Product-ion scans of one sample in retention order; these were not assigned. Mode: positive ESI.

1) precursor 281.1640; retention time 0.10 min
57.072 11
65.037 10
93.033 21
98.974 16
100.977 12
121.029 48
122.032 36
123.032 31
149.023 579
150.026 854
151.028 999
161.001 20
202.051 14
205.087 29
206.089 95
207.090 235
281.166 305

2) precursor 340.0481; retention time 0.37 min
71.037 124
73.035 63
88.063 120
90.061 80
105.091 32
107.088 26
124.040 28
126.038 23
177.042 365
179.039 999
181.037 336
196.067 44
230.043 19
232.045 81
234.044 30
285.046 111
287.045 200
322.181 18
323.170 27
323.251 45
338.047 39
340.051 48

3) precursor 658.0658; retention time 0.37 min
112.897 999
114.891 635
132.078 346
244.780 176
260.744 425
268.821 216
283.042 190
320.706 572
326.126 204
336.690 707
392.652 224
418.269 308
418.694 231
422.668 309
445.997 318
470.267 245
496.821 168
540.556 787
549.585 353
640.273 190

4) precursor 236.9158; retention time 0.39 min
96.922 36
136.939 459
138.938 999
236.914 420

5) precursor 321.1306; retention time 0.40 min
96.924 12
112.895 60
114.893 22
122.924 17
136.940 51
138.938 398
139.941 11
140.935 172
220.898 12
220.940 177
222.898 22
222.939 90
222.984 47
223.025 9
234.915 25
236.913 44
238.874 8
238.913 109
244.789 29
246.786 30
276.913 10
321.128 999

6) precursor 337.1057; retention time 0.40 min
112.896 38
114.893 31
136.939 142
137.947 8
138.938 526
139.939 12
140.937 138
178.869 8
188.821 7
234.913 9
236.172 6
236.915 352
238.914 400
239.020 6
239.102 15
254.853 26
260.764 9
262.757 37
292.876 10
337.105 999

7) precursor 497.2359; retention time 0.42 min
136.939 999
202.969 18
218.942 723
234.916 536
300.946 343
316.921 989
317.927 10
332.894 240
398.923 396
414.897 80
497.232 196

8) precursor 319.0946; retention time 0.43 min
94.929 19
122.923 42
136.940 679
138.938 999
218.943 275
220.901 66
220.942 507
234.918 105
236.916 328
274.910 35
319.096 651

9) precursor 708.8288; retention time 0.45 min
136.939 148
176.875 13
218.943 119
234.916 440
316.839 13
316.920 490
332.894 584
414.898 380
425.131 13
430.872 84
453.163 16
512.788 18
512.875 836
528.846 143
610.777 14
610.853 999
626.828 31
708.828 912

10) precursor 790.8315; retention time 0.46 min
136.939 63
176.876 28
218.945 127
234.917 217
300.948 46
316.921 530
332.895 313
398.924 114
414.900 262
415.027 20
425.139 24
430.872 40
496.902 322
512.873 431
528.849 34
594.783 25
594.878 523
605.549 945
610.854 485
692.857 281
708.858 18
790.833 999

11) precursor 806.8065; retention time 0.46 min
136.940 66
218.944 61
234.916 196
316.922 225
332.893 471
414.895 206
430.873 106
512.876 459
528.846 235
610.853 664
626.830 296
631.564 34
648.812 28
708.752 31
708.794 36
708.823 185
708.883 39
708.969 32
746.676 30
746.765 57
776.763 30
806.809 999

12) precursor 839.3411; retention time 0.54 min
425.135 491
451.726 11
453.166 999
839.339 136

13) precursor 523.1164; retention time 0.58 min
423.782 32
425.134 999
425.190 14
438.188 16
455.164 76
463.085 27
463.209 17

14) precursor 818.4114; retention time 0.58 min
105.070 11
119.085 89
135.080 21
267.122 18
281.138 53
295.117 13
387.179 283
397.200 16
404.206 200
415.210 999
432.237 606
633.579 11
818.409 361

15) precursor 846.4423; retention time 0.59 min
119.086 138
135.080 54
281.138 134
295.117 43
397.201 45
413.891 20
415.210 999
430.865 12
432.237 603
846.440 227

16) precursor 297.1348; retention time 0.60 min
69.032 18
79.055 19
95.083 28
105.070 88
133.066 999
134.068 51
147.069 28
149.024 589
150.026 539
151.077 68
187.152 21
205.084 124
206.090 193
233.147 59
262.189 19
279.122 105
279.194 19
279.230 143
279.271 32
280.164 236
280.188 71
297.133 623

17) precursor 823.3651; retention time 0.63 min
409.164 200
437.194 999
453.167 45
823.365 464

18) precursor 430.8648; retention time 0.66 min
83.049 13
105.072 53
119.084 143
129.054 14
133.065 999
135.080 62
136.087 15
145.049 15
147.066 15
151.075 33
246.119 23
261.116 13
263.129 33
279.121 260
280.121 25
297.132 940
395.174 15
396.192 26
413.197 109
414.194 54
414.216 45
415.208 241

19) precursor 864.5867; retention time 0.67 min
282.149 92
297.139 85
298.132 94
415.206 525
416.194 122
416.214 552
417.211 393
432.205 252
432.236 430
433.240 499
434.249 185
437.208 112
448.237 99
449.238 108
450.159 124
450.173 83
450.199 86
450.242 185
453.171 402
454.168 108
689.649 328
864.598 999

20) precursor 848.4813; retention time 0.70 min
119.086 136
120.089 56
135.080 36
136.084 15
281.139 58
282.143 47
283.145 16
295.119 17
296.122 14
397.203 10
398.205 15
415.212 703
416.216 999
417.219 662
432.239 395
433.242 554
434.245 393

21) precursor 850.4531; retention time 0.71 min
119.086 110
120.090 65
281.138 29
282.141 35
283.145 24
415.210 270
416.216 525
417.217 689
418.221 542
419.225 187
432.239 128
433.243 344
434.246 458
435.168 48
435.248 361
436.179 58
436.248 158
437.194 253
438.197 76
453.165 26
454.186 22
850.458 999

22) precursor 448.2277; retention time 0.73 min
105.069 26
107.083 20
111.046 18
119.085 33
120.086 18
129.058 58
133.064 946
135.080 31
147.060 22
147.073 20
151.073 58
210.948 20
279.123 255
296.191 38
297.132 999
388.199 82
392.107 20
413.201 58
413.220 16
417.218 54
431.206 977
448.225 629

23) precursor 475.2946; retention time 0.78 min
59.062 999
60.065 142
60.083 63
88.113 127
119.085 378
120.088 175
135.080 104
282.142 75
341.076 65
395.351 46
415.208 82
416.215 521
430.227 189
458.222 251
458.243 101

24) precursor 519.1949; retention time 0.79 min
119.084 20
303.122 12
415.209 23
416.214 55
437.193 999
451.168 11
453.169 11
459.176 193
502.285 37
519.195 236

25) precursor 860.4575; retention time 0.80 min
119.086 59
133.100 29
135.078 13
281.138 27
295.153 23
415.211 216
429.225 999
432.238 133
437.197 23
445.114 14
446.107 13
446.254 655
454.165 12
473.269 13
474.269 17
474.288 17
675.625 98
675.653 15
687.633 15
726.323 14
807.367 12
860.450 501

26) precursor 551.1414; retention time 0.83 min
59.063 87
136.941 35
137.072 41
357.051 16
417.055 29
453.166 999
469.185 19
491.123 421
493.214 32
513.189 43
551.137 435

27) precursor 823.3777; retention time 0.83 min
407.173 13
408.196 19
409.170 312
437.192 999
438.199 44
439.202 17
453.162 59
454.174 48
455.171 80
823.378 733

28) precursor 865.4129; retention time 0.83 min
437.194 169
451.152 183
451.209 999
453.164 414
865.408 478

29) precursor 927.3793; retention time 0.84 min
379.107 20
437.187 14
453.161 185
455.178 12
457.176 24
473.144 14
495.217 11
512.130 20
513.122 74
513.179 999
515.190 16
531.164 25
867.363 598
889.333 13
891.350 18
927.379 897

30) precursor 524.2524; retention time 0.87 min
175.015 11
331.130 100
339.038 13
377.091 48
387.191 83
395.100 162
433.152 66
451.164 999
507.227 86
524.255 213

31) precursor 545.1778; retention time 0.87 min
88.113 22
425.148 34
489.117 999
545.181 977

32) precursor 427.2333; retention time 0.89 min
59.063 185
89.059 7
119.086 34
133.084 5
283.166 5
283.179 17
284.183 5
344.988 11
409.330 22
410.320 65
427.235 999

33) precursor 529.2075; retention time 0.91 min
409.175 187
415.217 11
416.212 12
473.145 999
529.210 491

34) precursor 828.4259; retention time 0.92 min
119.086 184
135.080 34
247.135 19
263.130 166
281.133 26
295.123 22
371.309 21
372.319 38
397.200 867
414.229 999
414.322 28
414.359 53
415.210 526
415.243 20
432.236 286
437.196 77
438.196 61
453.165 37
460.280 31
473.147 17
530.200 17
741.473 58

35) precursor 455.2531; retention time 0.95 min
59.063 284
283.283 5
455.253 999

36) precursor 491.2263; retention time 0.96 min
59.062 123
88.111 9
145.050 6
177.112 7
195.120 7
231.254 6
280.143 7
322.150 7
368.857 10
377.316 18
377.337 21
393.083 5
394.348 15
423.159 21
429.165 8
431.084 6
432.225 6
474.307 23
491.232 999

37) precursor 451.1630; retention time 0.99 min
117.009 7
119.085 46
120.089 21
147.019 9
165.031 21
175.015 37
231.076 15
275.069 13
313.117 13
321.028 17
331.130 150
339.037 24
369.187 9
371.254 21
377.090 58
387.189 43
391.174 9
391.209 8
395.101 251
433.157 59
434.181 170
451.158 999

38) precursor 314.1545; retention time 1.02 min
65.040 29
91.055 877
92.058 541
95.084 26
109.100 36
121.026 24
121.103 39
123.121 23
149.023 999
150.026 726
203.181 30
205.085 226
206.088 348
233.220 63
239.066 51
240.068 73
243.211 72
261.213 38
279.226 257
279.248 48
297.206 51
297.240 253

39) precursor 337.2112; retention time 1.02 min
59.062 553
105.071 22
119.085 16
131.086 7
133.064 82
157.104 24
159.114 47
160.910 6
161.097 11
169.103 12
187.110 45
216.942 13
249.184 9
277.180 12
279.094 26
319.233 8
319.284 13
337.211 999

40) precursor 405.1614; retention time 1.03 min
105.071 27
106.070 17
121.065 16
122.066 9
133.064 133
157.099 20
159.114 30
175.008 9
175.019 12
187.110 72
233.127 23
255.090 26
271.124 12
293.036 40
337.186 148
343.220 30
345.245 13
349.093 141
371.240 18
388.187 156
396.775 14
405.165 999

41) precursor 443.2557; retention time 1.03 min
59.062 225
88.113 10
119.087 63
120.091 23
133.073 18
134.063 12
135.085 12
147.113 22
147.122 12
187.114 7
240.151 11
248.141 19
263.126 96
264.132 157
264.158 8
279.220 12
301.142 12
361.175 18
382.905 10
397.209 35
398.203 147
443.256 999

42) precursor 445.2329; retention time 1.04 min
59.062 164
102.125 14
119.084 54
120.089 41
133.062 12
253.279 10
280.123 7
294.139 17
344.128 26
348.319 8
363.137 8
363.245 21
385.180 17
386.244 26
387.122 17
396.189 17
400.198 22
427.212 9
428.215 196
445.234 999

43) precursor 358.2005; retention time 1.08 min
59.063 41
91.056 75
149.021 147
173.134 56
191.145 26
205.082 49
229.047 25
239.083 42
247.051 25
256.964 253
265.059 31
285.120 53
297.996 35
300.285 52
309.199 26
309.212 44
309.237 53
313.141 294
341.095 549
341.170 54
341.263 54
358.202 999

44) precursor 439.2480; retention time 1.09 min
59.060 36
69.034 14
83.048 32
105.069 24
111.049 61
119.086 955
133.064 111
151.077 32
195.115 24
214.954 26
261.110 579
263.112 19
263.135 47
277.102 29
277.115 29
305.158 20
305.176 30
338.211 32
378.954 23
422.313 48
422.352 78
439.245 999

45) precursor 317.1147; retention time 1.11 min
57.070 12
81.069 13
83.085 12
95.088 21
97.101 13
109.102 13
123.117 16
124.116 17
126.139 16
176.146 17
208.173 12
212.236 15
236.251 16
246.230 49
256.964 60
263.240 17
264.246 34
281.247 76
282.250 408
299.256 26
300.261 277
317.115 999

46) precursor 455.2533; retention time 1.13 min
59.063 361
283.279 12
313.236 11
314.246 18
395.105 7
395.164 9
397.203 7
414.267 13
453.718 15
455.253 999

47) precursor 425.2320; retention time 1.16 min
119.083 94
133.064 767
135.078 82
141.089 53
142.078 39
144.092 43
157.100 126
159.115 563
169.094 47
177.129 56
187.111 685
193.119 77
201.158 51
229.154 64
233.112 122
249.111 152
267.136 39
275.162 219
291.159 411
343.230 44
379.221 82
425.228 999

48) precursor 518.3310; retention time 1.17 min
89.059 34
104.106 33
119.084 104
133.085 77
135.077 31
184.070 106
195.130 24
239.146 164
271.264 49
415.202 142
415.219 84
421.353 972
427.213 112
436.166 53
438.336 27
438.377 925
471.274 37
500.314 28
501.210 24
501.268 29
501.300 75
518.327 999

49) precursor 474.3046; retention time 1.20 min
59.063 662
60.065 71
88.114 39
89.060 44
119.085 97
133.086 61
135.081 35
161.134 77
195.123 78
263.125 51
271.263 30
281.139 35
377.325 999
394.356 376
415.206 65
431.225 63
433.131 50
439.248 44
439.336 32
457.260 168
457.304 46
472.753 43

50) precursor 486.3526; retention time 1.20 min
59.061 7
71.062 25
88.113 325
100.106 13
102.133 6
118.051 8
119.087 32
133.066 27
134.086 6
139.075 8
185.120 15
272.259 6
337.162 13
399.212 7
399.256 64
399.289 7
427.231 18
441.226 69
469.245 21
469.279 43
469.375 15
486.357 999

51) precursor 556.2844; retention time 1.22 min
142.031 35
171.065 34
177.111 30
199.092 32
228.133 76
257.137 356
273.140 211
327.203 50
354.128 47
369.153 85
371.215 81
371.239 66
380.149 207
397.152 99
397.165 39
398.159 119
414.145 64
415.270 155
496.169 100
496.293 56
522.282 155
556.291 999

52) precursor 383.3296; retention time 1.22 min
59.063 19
81.073 18
88.115 10
130.932 14
131.086 12
133.065 133
151.071 20
157.096 18
159.080 17
159.115 10
163.146 10
169.101 10
187.113 41
231.103 78
233.119 12
249.111 107
249.132 16
301.140 553
322.987 28
325.219 25
365.290 16
383.331 999

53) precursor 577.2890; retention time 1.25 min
59.063 71
133.086 12
180.978 6
280.165 13
297.183 6
337.177 7
419.166 10
419.188 19
436.261 6
436.279 6
455.195 8
456.945 20
472.180 40
480.403 48
495.213 8
497.430 40
517.211 21
534.220 15
560.348 9
560.387 23
577.288 999

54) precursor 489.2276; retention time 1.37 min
59.063 226
105.074 17
119.087 43
120.088 15
133.064 29
134.071 17
135.077 16
136.083 15
249.109 60
250.110 58
281.138 15
292.167 31
309.164 16
310.171 21
392.340 39
409.365 36
415.202 22
416.217 99
431.185 16
471.278 13
472.275 120
489.226 999

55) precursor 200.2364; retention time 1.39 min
54.988 55
56.966 12
57.072 15
71.954 18
98.975 999
116.987 13
137.024 11
140.002 211
158.011 19
158.995 62
159.032 119
183.097 18
200.237 918

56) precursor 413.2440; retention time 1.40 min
59.062 999
60.068 71
69.074 38
85.026 126
119.090 216
133.065 345
251.197 36
271.160 150
293.172 156
301.147 296
395.186 90
395.320 204
396.215 45

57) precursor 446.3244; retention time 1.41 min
59.065 42
119.086 28
133.063 17
133.098 15
158.012 20
175.112 17
219.104 14
267.157 52
267.170 80
273.180 16
303.235 62
319.268 17
326.197 86
328.187 17
337.269 18
386.127 19
387.252 999
393.334 26
405.306 49
429.238 70
429.294 27
446.327 995

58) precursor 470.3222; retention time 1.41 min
59.062 12
88.109 26
102.127 28
211.067 22
230.242 31
230.257 15
267.154 33
349.164 28
350.158 19
350.171 71
411.250 999
417.333 31
453.346 32
470.325 968

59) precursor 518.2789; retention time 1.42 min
88.072 48
88.112 999
103.089 26
119.083 74
135.078 30
146.982 160
157.123 32
230.251 169
313.270 127
313.294 46
398.211 86
415.226 70
431.163 36
431.183 36
438.374 54
459.243 162
459.263 246
477.126 28
483.390 151
501.285 86
516.670 59

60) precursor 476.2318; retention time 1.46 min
59.063 14
133.086 20
159.079 12
223.058 31
229.141 22
243.020 20
335.186 10
357.191 14
375.098 21
431.173 999
433.225 15
459.267 43
459.280 37
459.307 24
476.235 602

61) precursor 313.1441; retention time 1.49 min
59.062 24
65.039 16
91.055 999
95.086 17
98.972 15
121.025 17
128.036 17
141.085 18
145.102 14
149.022 979
155.093 14
200.125 22
205.084 413
230.248 23
239.068 15
249.219 18
253.194 25
259.241 19
272.169 26
295.264 27
296.179 20
313.146 640

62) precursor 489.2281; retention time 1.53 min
59.062 63
74.102 12
96.925 10
105.069 111
119.048 43
119.083 58
120.090 15
206.084 15
229.086 16
249.107 81
341.130 32
369.175 127
383.149 41
392.346 62
416.212 86
416.224 21
429.116 36
429.134 44
429.238 33
472.275 146
472.384 23
489.226 999

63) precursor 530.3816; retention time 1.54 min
84.050 13
93.069 12
103.037 33
119.084 25
131.085 17
135.085 20
157.046 28
189.163 27
205.152 13
230.249 56
237.198 28
252.227 999
269.225 18
301.142 58
389.268 429
410.168 30
470.163 24
471.239 18
485.280 34
485.304 31
485.359 24
513.306 19

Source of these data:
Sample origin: Mus musculus
Treatment: high-fat diet plus streptozotocin
Time: 16 weeks of age
Strain: C57BL/6
Material: sciatic nerve
Dataset: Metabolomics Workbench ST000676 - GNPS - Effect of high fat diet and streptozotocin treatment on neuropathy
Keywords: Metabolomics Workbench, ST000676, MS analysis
